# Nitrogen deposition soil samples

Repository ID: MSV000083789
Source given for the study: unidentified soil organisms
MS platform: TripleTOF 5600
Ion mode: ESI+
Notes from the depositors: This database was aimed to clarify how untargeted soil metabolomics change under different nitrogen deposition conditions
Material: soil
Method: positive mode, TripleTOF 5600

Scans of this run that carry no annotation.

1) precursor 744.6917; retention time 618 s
219.2157 : 61; 259.2514 : 45; 276.2671 : 174; 288.2514 : 117; 341.0246 : 128; 342.0211 : 82; 355.2979 : 110; 384.3171 : 298; 385.3297 : 71; 386.3408 : 152; 397.3511 : 55; 401.3448 : 277; 403.3653 : 133; 429.0920 : 80; 430.0781 : 52; 534.4857 : 83; 546.4852 : 304; 548.5063 : 52; 564.4990 : 295; 663.5731 : 185; 667.6103 : 999; 681.5992 : 43; 685.6218 : 173; 685.6468 : 58; 699.5862 : 73; 699.6108 : 44; 726.5491 : 624; 727.5568 : 67

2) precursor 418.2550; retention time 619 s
46.0687 : 738; 101.0605 : 36; 111.0447 : 779; 119.0495 : 77; 129.0563 : 959; 183.1049 : 191; 201.1131 : 999; 209.1154 : 204; 329.1610 : 64; 400.3194 : 106; 401.1979 : 212; 401.2172 : 669; 418.2568 : 361

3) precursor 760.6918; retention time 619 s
355.3187 : 32; 384.3255 : 282; 401.3504 : 270; 570.5168 : 55; 665.5959 : 999; 666.5787 : 32; 683.6028 : 230; 683.6433 : 29; 684.6060 : 36; 701.5802 : 48; 701.6213 : 459; 743.5645 : 28; 760.6913 : 90

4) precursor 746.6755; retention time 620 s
355.2979 : 25; 384.3264 : 363; 401.3504 : 247; 665.5961 : 999; 666.5984 : 38; 683.6126 : 190; 693.6272 : 43; 701.6116 : 460; 728.5494 : 31; 746.6689 : 37

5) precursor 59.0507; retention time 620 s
41.0416 : 172; 42.0108 : 36; 42.0141 : 44; 42.0198 : 29; 43.0217 : 999; 53.0037 : 82

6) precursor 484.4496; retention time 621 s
45.0356 : 60; 71.0890 : 91; 74.0979 : 999; 89.0604 : 153; 101.0614 : 36; 101.0685 : 72; 133.0808 : 83; 133.0914 : 124; 433.3541 : 673; 467.3350 : 427; 467.3599 : 311; 467.3805 : 466

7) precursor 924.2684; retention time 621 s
147.0653 : 30; 221.0835 : 83; 223.0647 : 140; 267.0003 : 115; 281.0523 : 318; 297.0858 : 94; 299.0615 : 23; 341.0213 : 442; 353.9586 : 64; 355.0695 : 999; 371.1029 : 697; 415.0347 : 41; 415.0500 : 51; 429.0878 : 726; 433.3448 : 161; 445.1201 : 472; 503.1089 : 126; 519.1357 : 75; 651.1385 : 34; 889.2026 : 64; 889.2273 : 83; 889.2725 : 93; 924.2545 : 502

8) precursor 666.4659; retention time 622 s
60.0829 : 21; 100.1131 : 35; 365.3562 : 39; 381.3829 : 77; 382.3841 : 73; 383.4003 : 80; 384.3286 : 49; 384.4024 : 107; 385.3275 : 92; 401.3508 : 37; 402.3541 : 57; 411.3618 : 40; 439.2005 : 74; 495.2637 : 202; 551.3315 : 166; 607.3878 : 249; 631.4941 : 27; 631.5281 : 25; 648.6423 : 999; 649.5015 : 33; 666.4649 : 446

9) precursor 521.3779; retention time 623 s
46.0691 : 19; 71.0891 : 47; 89.0608 : 40; 405.3005 : 84; 441.3510 : 29; 461.3466 : 90; 503.4541 : 125; 521.3754 : 999

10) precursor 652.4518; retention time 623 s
107.0901 : 27; 131.0872 : 40; 173.1310 : 35; 279.2197 : 44; 327.0936 : 48; 339.2909 : 210; 353.2741 : 206; 383.1326 : 34; 383.1400 : 69; 439.1825 : 37; 439.2032 : 284; 495.2719 : 961; 551.3320 : 607; 607.3613 : 86; 607.3874 : 999; 607.4272 : 86; 617.2966 : 196; 617.5156 : 890; 617.5676 : 22; 634.5734 : 66; 634.6303 : 66; 652.4520 : 636

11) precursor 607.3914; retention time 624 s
116.9668 : 46; 195.0370 : 79; 251.0459 : 60; 327.0760 : 120; 383.1171 : 37; 383.1294 : 65; 383.1537 : 83; 439.2054 : 456; 495.2607 : 999; 495.2894 : 189; 551.3138 : 320; 551.3335 : 199; 551.3746 : 89; 571.5365 : 23; 607.3972 : 557

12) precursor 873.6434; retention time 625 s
125.0962 : 13; 462.4199 : 26; 473.3297 : 52; 693.5781 : 71; 741.5591 : 16; 805.5309 : 17; 813.6047 : 51; 855.6451 : 70; 873.6320 : 999

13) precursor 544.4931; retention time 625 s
69.0701 : 42; 75.0434 : 29; 80.0510 : 20; 95.0850 : 44; 226.2121 : 67; 252.2687 : 71; 264.2733 : 391; 265.2533 : 37; 265.2682 : 55; 270.2752 : 166; 282.2772 : 311; 300.2901 : 117; 300.3107 : 39; 478.4677 : 25; 508.4558 : 51; 508.4764 : 240; 526.4794 : 999; 527.5062 : 245; 544.4861 : 599

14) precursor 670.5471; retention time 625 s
81.0709 : 64; 123.1262 : 709; 139.1136 : 251; 153.1252 : 702; 386.3354 : 558; 387.3382 : 699; 404.3725 : 999; 411.3600 : 144; 634.5558 : 537; 635.5168 : 537; 635.5489 : 537

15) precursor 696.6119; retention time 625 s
85.0997 : 23; 95.0850 : 24; 100.1129 : 37; 252.2762 : 78; 264.2639 : 159; 355.3719 : 46; 420.3472 : 75; 507.4796 : 317; 619.6080 : 274; 624.5848 : 61; 637.6533 : 62; 642.5931 : 139; 660.5917 : 94; 660.6087 : 47; 661.5758 : 94; 678.5402 : 95; 678.5906 : 999; 678.6487 : 64

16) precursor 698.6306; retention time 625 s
100.1122 : 31; 179.1804 : 21; 264.2604 : 125; 282.2755 : 116; 282.2875 : 26; 397.3342 : 123; 526.4307 : 141; 626.5897 : 39; 644.5662 : 195; 644.6262 : 156; 662.5626 : 40; 662.5965 : 709; 662.6187 : 336; 678.6064 : 120; 680.5560 : 80; 680.6043 : 999; 680.6427 : 340; 681.5421 : 120; 698.6378 : 627

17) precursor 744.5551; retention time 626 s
184.0745 : 25; 384.3240 : 137; 386.3434 : 333; 401.3522 : 173; 403.3667 : 180; 667.6113 : 999; 685.6225 : 359; 744.5466 : 26

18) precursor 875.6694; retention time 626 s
105.0695 : 105; 190.1099 : 123; 191.1113 : 74; 195.0350 : 175; 355.2991 : 160; 384.3254 : 403; 386.3414 : 999; 401.3506 : 251; 615.5123 : 22; 645.6306 : 182; 645.6577 : 102; 663.6169 : 184; 667.5934 : 69; 667.6266 : 150; 681.6600 : 455; 707.6033 : 48; 858.6177 : 105; 875.6741 : 437

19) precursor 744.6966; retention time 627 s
105.0710 : 24; 355.3001 : 30; 384.3255 : 140; 386.3417 : 365; 401.3532 : 136; 403.3676 : 162; 667.6124 : 999; 685.6243 : 394; 744.6929 : 209

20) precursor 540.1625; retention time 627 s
73.0474 : 78; 147.0658 : 157; 148.0681 : 77; 149.0638 : 194; 209.0262 : 43; 223.0791 : 84; 224.0892 : 42; 225.0809 : 42; 267.0182 : 78; 268.0178 : 51; 281.0477 : 233; 282.0482 : 205; 283.0475 : 999; 284.0483 : 354; 285.0460 : 443; 299.0910 : 45; 328.9607 : 156; 329.9684 : 56; 330.9630 : 131; 343.0076 : 65; 343.0254 : 71; 345.0150 : 78; 417.0267 : 52; 418.0352 : 75; 419.0309 : 265; 507.1028 : 366; 523.1230 : 119; 540.1635 : 248

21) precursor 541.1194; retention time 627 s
73.0475 : 13; 73.0532 : 8; 147.0671 : 30; 148.0655 : 22; 149.0652 : 12; 150.0664 : 15; 208.0367 : 10; 223.0702 : 12; 224.0681 : 7; 267.0058 : 8; 282.0489 : 31; 283.0485 : 103; 284.0510 : 111; 285.0469 : 66; 286.0528 : 56; 302.0685 : 11; 329.9646 : 13; 330.9501 : 13; 331.9653 : 35; 343.0215 : 9; 344.0172 : 33; 345.0118 : 9; 418.0408 : 20; 419.0458 : 16; 420.0376 : 33; 508.1001 : 118; 524.1310 : 59; 541.1186 : 999

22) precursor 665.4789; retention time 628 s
100.1129 : 70; 364.3569 : 57; 366.3729 : 80; 381.3845 : 260; 383.3994 : 254; 474.3186 : 63; 530.3757 : 46; 586.4374 : 99; 647.6428 : 999

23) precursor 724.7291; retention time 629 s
100.1133 : 24; 366.3694 : 33; 381.3823 : 119; 383.3972 : 122; 647.6407 : 999; 648.6431 : 21; 665.6536 : 658

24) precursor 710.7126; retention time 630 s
100.1132 : 44; 364.3553 : 22; 366.3759 : 44; 381.3845 : 164; 383.4002 : 138; 647.6418 : 999; 665.6556 : 682

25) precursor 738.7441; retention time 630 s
74.0987 : 74; 364.3449 : 56; 366.3795 : 64; 381.3728 : 65; 381.3967 : 32; 383.3982 : 155; 647.6429 : 999; 665.6530 : 803; 665.6923 : 29; 667.6768 : 38; 736.4994 : 70; 736.5356 : 185; 736.5795 : 20; 738.7343 : 60

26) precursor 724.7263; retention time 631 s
100.1129 : 30; 364.3592 : 33; 366.3751 : 54; 381.3838 : 152; 383.3993 : 182; 647.6436 : 999; 648.6660 : 31; 665.6553 : 720

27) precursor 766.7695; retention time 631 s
100.1127 : 25; 102.1280 : 263; 364.3482 : 48; 366.3703 : 48; 381.3776 : 148; 381.3936 : 37; 382.3871 : 25; 383.4029 : 197; 384.4060 : 49; 395.1628 : 38; 395.1907 : 38; 647.6234 : 144; 647.6559 : 200; 647.6700 : 272; 649.6562 : 48; 649.6725 : 72; 665.6502 : 212; 665.6813 : 122; 667.6555 : 65; 667.6993 : 65; 708.6152 : 101; 724.6002 : 999

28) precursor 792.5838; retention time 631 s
108.0803 : 25; 401.3629 : 68; 479.3615 : 21; 493.3612 : 29; 523.4555 : 22; 609.4752 : 24; 658.5535 : 25; 707.6086 : 999; 724.5233 : 26; 724.6171 : 166

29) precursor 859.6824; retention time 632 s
116.9669 : 31; 195.0364 : 238; 241.2163 : 33; 381.3883 : 65; 383.3987 : 59; 629.6274 : 33; 647.6452 : 997; 665.6498 : 999; 665.7153 : 26; 707.6044 : 91; 859.6800 : 216

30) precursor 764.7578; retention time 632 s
100.1140 : 35; 366.3723 : 28; 381.3748 : 42; 381.3888 : 39; 383.4058 : 108; 575.5201 : 65; 629.6487 : 20; 647.6355 : 999; 648.6324 : 48; 665.5895 : 21; 665.6262 : 49; 665.6614 : 656; 705.4661 : 21; 707.6021 : 133; 711.6057 : 57; 764.7676 : 34

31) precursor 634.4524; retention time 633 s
89.0595 : 23; 100.1136 : 124; 133.0875 : 143; 252.2557 : 197; 291.2314 : 317; 335.2516 : 136; 617.4316 : 308; 634.4530 : 999

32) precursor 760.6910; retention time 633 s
355.3236 : 22; 381.3788 : 52; 383.3850 : 23; 384.3265 : 288; 395.3673 : 25; 401.3506 : 317; 647.6411 : 21; 665.5971 : 999; 683.6105 : 177; 701.6151 : 517; 724.5637 : 73; 724.6036 : 339; 760.6971 : 125

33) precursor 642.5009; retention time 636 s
80.0505 : 63; 94.0668 : 30; 276.2329 : 347; 276.2582 : 27; 297.1967 : 26; 318.2793 : 298; 339.2415 : 25; 342.3080 : 46; 360.3267 : 667; 381.2886 : 56; 563.4193 : 48; 563.4558 : 999; 624.5907 : 35

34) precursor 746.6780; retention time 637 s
131.0856 : 24; 355.3000 : 40; 384.3246 : 443; 385.3256 : 37; 386.3427 : 28; 401.3531 : 371; 665.5979 : 999; 666.5854 : 28; 667.6205 : 20; 669.5973 : 27; 669.6294 : 54; 683.6042 : 266; 687.5962 : 29; 701.6153 : 478; 711.5785 : 21; 729.6428 : 26; 746.6699 : 54

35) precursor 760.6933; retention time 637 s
367.2985 : 30; 384.3263 : 340; 395.3693 : 78; 401.3513 : 290; 665.6000 : 999; 666.5997 : 38; 683.6091 : 188; 701.6203 : 480; 723.6036 : 516

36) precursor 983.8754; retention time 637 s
384.3098 : 29; 384.3293 : 115; 401.3524 : 225; 664.5627 : 25; 664.5974 : 84; 665.5916 : 684; 665.6610 : 15; 666.6052 : 15; 667.5956 : 63; 683.6056 : 67; 947.8458 : 72; 965.8503 : 36; 965.8814 : 76; 983.8718 : 999

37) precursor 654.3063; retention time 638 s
91.0518 : 27; 105.0690 : 69; 107.0507 : 62; 119.0486 : 23; 133.0644 : 102; 135.1201 : 16; 145.0618 : 30; 147.0811 : 21; 159.0819 : 31; 161.0562 : 18; 163.0759 : 162; 173.0974 : 28; 189.0900 : 58; 282.2699 : 36; 325.1343 : 102; 325.1547 : 38; 339.2915 : 91; 379.3167 : 41; 412.1718 : 29; 580.4646 : 51; 586.4676 : 69; 601.5122 : 52; 601.5305 : 52; 619.5283 : 194; 623.4495 : 18; 636.5522 : 54; 637.2849 : 71; 654.3069 : 999

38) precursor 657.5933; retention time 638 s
105.0699 : 106; 122.0992 : 20; 171.1212 : 32; 355.3004 : 93; 358.3071 : 602; 358.3464 : 23; 367.2918 : 47; 375.3324 : 171; 384.3239 : 376; 401.3331 : 49; 401.3609 : 197; 639.5729 : 999; 639.6440 : 31; 657.5936 : 275

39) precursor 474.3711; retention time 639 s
119.0825 : 39; 433.3407 : 999; 439.3722 : 150

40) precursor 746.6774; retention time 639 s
355.3014 : 76; 367.2928 : 37; 384.3235 : 432; 385.3237 : 33; 388.3593 : 23; 401.3528 : 340; 665.5966 : 999; 666.6008 : 43; 669.6136 : 78; 683.6078 : 281; 687.6133 : 28; 693.6312 : 54; 701.6179 : 460; 701.6807 : 23; 729.6464 : 26; 746.6791 : 68

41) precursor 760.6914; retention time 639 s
355.3014 : 35; 367.2940 : 22; 384.3265 : 347; 395.3701 : 41; 401.3538 : 325; 402.3582 : 26; 665.5973 : 999; 666.5878 : 22; 683.6035 : 233; 701.6111 : 571; 760.7006 : 150

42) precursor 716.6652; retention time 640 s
105.0698 : 40; 272.2617 : 47; 278.2889 : 45; 355.3027 : 27; 358.3008 : 62; 384.3270 : 246; 386.3460 : 90; 400.3513 : 173; 400.3738 : 83; 401.3506 : 197; 417.3589 : 29; 417.3870 : 105; 518.4789 : 36; 536.5043 : 339; 554.5148 : 256; 639.5825 : 155; 657.6106 : 52; 663.5897 : 117; 667.5931 : 52; 667.6166 : 56; 667.6444 : 48; 680.6207 : 73; 681.5903 : 149; 681.6287 : 999; 681.7079 : 24; 698.6374 : 30; 699.6101 : 148; 699.6439 : 333

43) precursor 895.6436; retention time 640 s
93.0664 : 36; 116.9666 : 80; 195.0367 : 999; 358.3055 : 70; 384.3309 : 278; 386.3453 : 97; 400.3467 : 197; 400.3778 : 185; 401.3594 : 296; 536.5035 : 29; 665.5867 : 270; 665.6106 : 159; 681.6249 : 129; 683.6214 : 129; 701.6122 : 684; 701.6638 : 65; 895.6383 : 683

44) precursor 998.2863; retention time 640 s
73.0492 : 24; 221.0861 : 23; 223.0626 : 54; 266.9979 : 68; 281.0491 : 180; 295.1202 : 21; 341.0198 : 199; 355.0702 : 502; 369.1122 : 33; 371.1031 : 490; 389.0955 : 17; 415.0290 : 28; 415.0493 : 23; 429.0845 : 405; 445.1203 : 316; 503.0979 : 99; 503.1202 : 31; 519.1375 : 76; 577.1320 : 40; 593.1798 : 20; 663.5740 : 28; 963.2192 : 82; 963.2465 : 51; 963.2765 : 30; 981.8364 : 17; 981.8824 : 35; 981.9205 : 17; 998.2788 : 999

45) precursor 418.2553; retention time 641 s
46.0678 : 769; 55.0582 : 88; 57.0708 : 111; 101.0575 : 340; 111.0445 : 770; 129.0540 : 731; 135.0803 : 51; 183.1016 : 535; 192.0933 : 122; 201.1121 : 748; 329.1540 : 373; 400.3552 : 118; 401.2243 : 999

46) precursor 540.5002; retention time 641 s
139.0777 : 112; 151.0967 : 58; 250.2558 : 150; 252.2694 : 226; 264.2688 : 902; 266.2860 : 116; 283.0540 : 40; 492.4607 : 105; 492.4905 : 53; 504.4684 : 639; 522.4424 : 217; 522.4933 : 999; 540.4990 : 165

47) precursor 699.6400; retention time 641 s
105.0688 : 57; 262.2454 : 29; 263.2534 : 22; 358.3202 : 21; 382.3120 : 37; 384.3221 : 257; 398.3466 : 33; 400.3543 : 405; 401.3541 : 142; 417.3857 : 112; 663.5889 : 81; 663.6555 : 21; 664.5945 : 42; 681.5491 : 100; 681.6268 : 999; 682.5674 : 57

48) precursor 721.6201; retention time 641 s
131.0863 : 16; 184.0676 : 6; 228.1904 : 10; 384.3293 : 22; 385.3251 : 16; 385.3490 : 13; 386.3177 : 9; 386.3298 : 25; 386.3575 : 27; 400.3524 : 23; 401.3563 : 18; 402.3570 : 50; 404.3678 : 18; 407.3448 : 14; 411.3664 : 37; 666.5787 : 12; 668.5860 : 80; 668.6120 : 215; 686.5919 : 30; 686.6130 : 108; 704.4848 : 46; 704.6138 : 67; 704.6348 : 33; 721.6160 : 999

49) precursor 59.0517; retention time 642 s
41.0377 : 29; 41.0445 : 44; 42.0139 : 180; 43.0204 : 999

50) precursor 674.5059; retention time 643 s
89.0617 : 26; 105.0684 : 86; 136.0599 : 79; 280.2633 : 23; 281.2448 : 117; 355.3107 : 35; 358.3095 : 505; 375.3355 : 131; 384.3204 : 229; 401.3580 : 233; 533.4810 : 49; 533.5178 : 97; 639.5801 : 999; 656.5762 : 24; 657.4507 : 36; 657.4783 : 60; 657.5855 : 275; 657.6134 : 90; 674.5118 : 313

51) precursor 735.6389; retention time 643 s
184.0738 : 51; 264.2736 : 40; 265.2653 : 30; 282.2769 : 10; 283.2796 : 89; 384.3120 : 37; 384.3250 : 18; 400.3412 : 50; 401.3400 : 12; 555.5128 : 182; 555.5215 : 44; 556.5499 : 29; 572.5268 : 112; 573.5049 : 178; 573.5344 : 15; 573.5500 : 45; 658.5085 : 48; 664.5571 : 48; 664.5860 : 95; 682.5941 : 81; 707.5594 : 50; 717.5715 : 67; 718.5994 : 100; 732.5475 : 42; 735.6391 : 999
